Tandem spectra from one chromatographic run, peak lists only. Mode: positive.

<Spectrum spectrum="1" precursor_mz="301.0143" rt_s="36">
<Mz>186.089 221.058 185.081 108.068 204.032 223.057 219.042 222.061 187.091 169.062</Mz>
<I>100 65 52 23 21 17 12 12 11 10</I>
</Spectrum>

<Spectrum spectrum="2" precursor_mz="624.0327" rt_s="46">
<Mz>622.031 540.007 477.993 243.040 413.984 558.023 393.965 622.156 333.954 475.993</Mz>
<I>100 26 11 11 9 8 8 7 6 6</I>
</Spectrum>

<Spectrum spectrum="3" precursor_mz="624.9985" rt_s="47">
<Mz>622.027 623.034 243.042 540.011 477.985 475.991 221.057 331.953 622.099 223.054</Mz>
<I>100 33 20 16 15 13 10 9 9 8</I>
</Spectrum>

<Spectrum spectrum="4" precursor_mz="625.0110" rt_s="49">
<Mz>622.031 623.036 243.039 221.057 223.056 477.986 541.020 539.998 413.978 475.999</Mz>
<I>100 19 14 12 12 12 12 11 11 9</I>
</Spectrum>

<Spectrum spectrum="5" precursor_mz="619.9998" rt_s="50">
<Mz>540.010 221.057 243.040 393.967 475.993 558.019 477.991 413.982 223.052 455.988</Mz>
<I>100 54 53 47 43 42 39 38 36 34</I>
</Spectrum>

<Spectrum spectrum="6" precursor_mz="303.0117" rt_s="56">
<Mz>186.089 185.082 221.056 108.067 204.031 107.059 169.060 223.057 187.091 206.029</Mz>
<I>100 62 41 31 24 20 18 18 14 13</I>
</Spectrum>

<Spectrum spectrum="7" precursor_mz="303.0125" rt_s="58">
<Mz>186.089 185.082 221.057 108.068 187.095 223.055 107.060 206.028 222.061 204.028</Mz>
<I>100 47 28 21 19 18 17 13 10 10</I>
</Spectrum>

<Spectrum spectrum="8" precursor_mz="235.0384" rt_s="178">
<Mz>205.041 207.036 206.042 204.026 143.059 204.045 170.072 181.968 220.849 162.900</Mz>
<I>100 40 27 20 20 15 12 12 11 11</I>
</Spectrum>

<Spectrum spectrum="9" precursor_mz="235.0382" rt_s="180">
<Mz>205.040 207.034 153.045 143.062 185.082 170.070 206.045 154.052 148.060 180.929</Mz>
<I>100 47 37 14 14 13 13 12 11 10</I>
</Spectrum>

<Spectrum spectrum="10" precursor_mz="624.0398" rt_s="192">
<Mz>622.031 540.010 415.971 455.983 289.939 622.174 475.988 622.210 477.989 558.021</Mz>
<I>100 19 9 6 6 6 6 5 5 5</I>
</Spectrum>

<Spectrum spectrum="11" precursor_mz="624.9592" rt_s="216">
<Mz>622.027 623.033 477.992 540.012 289.940 541.002 478.967 340.944 342.976 455.997</Mz>
<I>100 40 16 14 10 9 8 8 8 8</I>
</Spectrum>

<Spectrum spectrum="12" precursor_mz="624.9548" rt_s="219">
<Mz>622.025 623.021 337.264 393.981 455.982 184.066 289.945 558.020 356.966 374.956</Mz>
<I>100 35 18 17 14 11 11 10 9 9</I>
</Spectrum>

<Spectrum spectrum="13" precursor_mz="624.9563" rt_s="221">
<Mz>622.030 623.033 540.011 413.969 350.945 475.994 184.073 337.268 477.982 306.996</Mz>
<I>100 28 21 11 11 11 10 10 10 10</I>
</Spectrum>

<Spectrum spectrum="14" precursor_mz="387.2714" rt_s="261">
<Mz>205.130 178.120 206.135 204.952 163.034 314.212 195.024 222.993 227.057 295.781</Mz>
<I>100 45 28 14 11 11 10 10 10 10</I>
</Spectrum>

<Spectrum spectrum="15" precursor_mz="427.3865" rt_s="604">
<Mz>324.326 325.327 238.109 175.129 160.980 95.088 227.950 323.222 412.327 204.941</Mz>
<I>100 22 13 13 12 12 12 12 12 11</I>
</Spectrum>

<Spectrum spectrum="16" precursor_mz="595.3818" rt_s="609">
<Mz>595.384 301.146 327.217 317.211 155.981 258.892 466.722 270.151 323.248 444.260</Mz>
<I>100 21 20 20 18 17 17 17 17 17</I>
</Spectrum>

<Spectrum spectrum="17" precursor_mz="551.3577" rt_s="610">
<Mz>551.353 301.147 299.086 299.062 285.121 290.026 311.976 341.272 197.065 297.079</Mz>
<I>100 16 8 8 8 8 8 8 8 7</I>
</Spectrum>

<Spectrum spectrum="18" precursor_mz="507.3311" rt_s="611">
<Mz>507.331 296.076 248.004 171.070 251.015 381.196 436.191 217.982 273.988 268.958</Mz>
<I>100 17 10 10 9 9 9 9 9 8</I>
</Spectrum>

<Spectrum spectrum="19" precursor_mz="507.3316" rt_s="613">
<Mz>361.986 334.938 233.121 361.351 218.904 227.129 329.258 235.119 125.048 340.875</Mz>
<I>100 97 94 92 90 89 89 87 85 85</I>
</Spectrum>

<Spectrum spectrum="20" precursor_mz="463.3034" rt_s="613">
<Mz>463.303 337.171 384.219 292.088 330.102 269.045 253.079 361.205 280.734 359.234</Mz>
<I>100 17 12 12 12 12 11 11 11 11</I>
</Spectrum>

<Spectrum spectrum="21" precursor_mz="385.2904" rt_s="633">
<Mz>385.291 327.225 188.995 139.073 325.797 321.124 187.904 249.006 224.102 297.147</Mz>
<I>100 30 12 12 12 11 11 11 10 10</I>
</Spectrum>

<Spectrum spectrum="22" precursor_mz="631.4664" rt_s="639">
<Mz>327.229 328.230 166.086 329.247 419.432 386.875 412.152 329.238 220.890 517.343</Mz>
<I>100 29 11 8 7 7 7 6 6 6</I>
</Spectrum>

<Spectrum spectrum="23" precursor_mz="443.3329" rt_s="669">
<Mz>443.331 398.868 341.240 359.177 170.992 170.859 153.936 153.968 286.068 324.990</Mz>
<I>100 13 13 13 12 11 10 10 10 10</I>
</Spectrum>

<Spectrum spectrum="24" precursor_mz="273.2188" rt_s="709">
<Mz>273.217 163.111 149.094 135.080 201.164 119.086 157.104 121.063 148.084 121.102</Mz>
<I>100 39 35 30 30 28 26 21 21 20</I>
</Spectrum>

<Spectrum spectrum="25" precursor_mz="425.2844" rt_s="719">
<Mz>425.286 174.990 185.009 170.993 173.010 189.002 160.989 187.004 184.983 140.996</Mz>
<I>100 47 38 29 29 29 28 25 23 22</I>
</Spectrum>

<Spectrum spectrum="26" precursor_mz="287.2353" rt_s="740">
<Mz>287.232 133.098 194.867 159.116 220.869 91.053 204.854 202.869 117.957 133.973</Mz>
<I>100 51 40 39 34 29 27 27 26 25</I>
</Spectrum>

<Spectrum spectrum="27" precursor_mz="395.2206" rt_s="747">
<Mz>173.010 174.990 158.995 189.007 185.009 170.994 184.984 313.165 199.000 160.988</Mz>
<I>100 95 76 76 62 58 52 48 41 33</I>
</Spectrum>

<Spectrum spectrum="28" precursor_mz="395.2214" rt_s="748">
<Mz>170.993 174.990 158.994 184.985 189.006 142.998 185.009 156.979 199.002 199.024</Mz>
<I>100 93 87 82 72 60 52 48 42 42</I>
</Spectrum>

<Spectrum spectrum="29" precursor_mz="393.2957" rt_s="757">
<Mz>149.023 189.004 158.995 174.988 170.994 173.008 313.167 177.002 169.026 185.010</Mz>
<I>100 47 37 36 34 29 26 20 19 18</I>
</Spectrum>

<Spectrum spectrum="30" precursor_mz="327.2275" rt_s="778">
<Mz>327.226 220.875 243.882 285.275 192.874 210.878 215.889 235.891 265.039 157.107</Mz>
<I>100 22 22 21 20 17 16 16 14 13</I>
</Spectrum>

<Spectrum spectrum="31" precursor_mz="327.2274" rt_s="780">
<Mz>327.227 215.888 233.897 118.962 217.883 245.884 285.228 202.871 157.019 230.906</Mz>
<I>100 14 13 11 10 9 9 9 8 8</I>
</Spectrum>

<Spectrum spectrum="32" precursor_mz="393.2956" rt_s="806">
<Mz>149.022 150.026 393.298 134.096 167.030 322.240 349.229 281.166 391.163 111.938</Mz>
<I>100 15 8 7 6 3 3 3 2 2</I>
</Spectrum>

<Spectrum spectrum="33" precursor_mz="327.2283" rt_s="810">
<Mz>327.231 256.264 325.330 325.217 261.900 109.107 284.342 235.883 230.873 284.297</Mz>
<I>100 22 19 17 16 16 15 14 14 13</I>
</Spectrum>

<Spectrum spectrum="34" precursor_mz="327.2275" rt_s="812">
<Mz>327.225 256.255 192.874 325.330 210.887 285.281 325.214 233.905 238.879 194.868</Mz>
<I>100 19 15 14 11 11 11 10 10 10</I>
</Spectrum>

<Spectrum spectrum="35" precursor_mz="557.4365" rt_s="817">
<Mz>557.440 334.209 101.068 389.334 119.081 258.993 400.103 133.106 145.016 158.961</Mz>
<I>100 5 5 5 5 5 5 4 4 4</I>
</Spectrum>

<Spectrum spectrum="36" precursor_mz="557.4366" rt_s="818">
<Mz>557.437 284.130 375.230 101.071 555.429 148.108 441.277 257.113 97.036 387.199</Mz>
<I>100 10 9 9 8 7 7 7 7 7</I>
</Spectrum>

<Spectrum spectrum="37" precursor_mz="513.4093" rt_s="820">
<Mz>513.409 256.261 509.021 511.361 343.226 144.944 170.010 476.705 225.033 328.268</Mz>
<I>100 8 4 4 4 3 3 3 3 3</I>
</Spectrum>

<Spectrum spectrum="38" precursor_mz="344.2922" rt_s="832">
<Mz>344.291 328.260 329.271 254.084 291.044 136.123 149.131 197.069 164.871 239.146</Mz>
<I>100 31 14 12 11 11 11 10 10 10</I>
</Spectrum>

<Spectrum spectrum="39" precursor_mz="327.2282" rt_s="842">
<Mz>327.228 325.220 238.880 325.340 215.885 217.881 325.199 148.132 271.200 115.964</Mz>
<I>100 24 18 18 17 16 13 13 12 12</I>
</Spectrum>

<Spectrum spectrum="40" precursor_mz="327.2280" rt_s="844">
<Mz>327.230 325.209 220.863 245.880 177.164 187.122 233.904 262.891 167.115 85.021</Mz>
<I>100 24 16 12 11 10 10 9 9 9</I>
</Spectrum>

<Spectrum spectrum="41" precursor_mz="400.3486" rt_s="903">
<Mz>172.996 129.071 187.039 231.102 221.010 105.071 153.128 162.010 307.838 230.010</Mz>
<I>100 92 90 89 81 78 78 77 75 74</I>
</Spectrum>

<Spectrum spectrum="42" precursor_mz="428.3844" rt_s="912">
<Mz>428.387 227.122 233.089 116.066 104.079 276.949 167.071 267.179 308.086 249.168</Mz>
<I>100 14 12 11 11 11 10 10 10 10</I>
</Spectrum>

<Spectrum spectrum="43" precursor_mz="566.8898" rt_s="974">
<Mz>226.950 158.963 222.915 413.853 542.601 133.102 498.577 227.945 312.280 542.633</Mz>
<I>100 72 8 8 8 7 7 7 7 7</I>
</Spectrum>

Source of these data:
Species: Homo sapiens
Instrument: maXis
Run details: a blank or control run
Study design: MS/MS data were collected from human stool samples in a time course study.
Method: maXis instrument, MS/MS
Material: stool
Data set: Human Stool Study from Human Stool
Tags: Human, Time Course, Stool
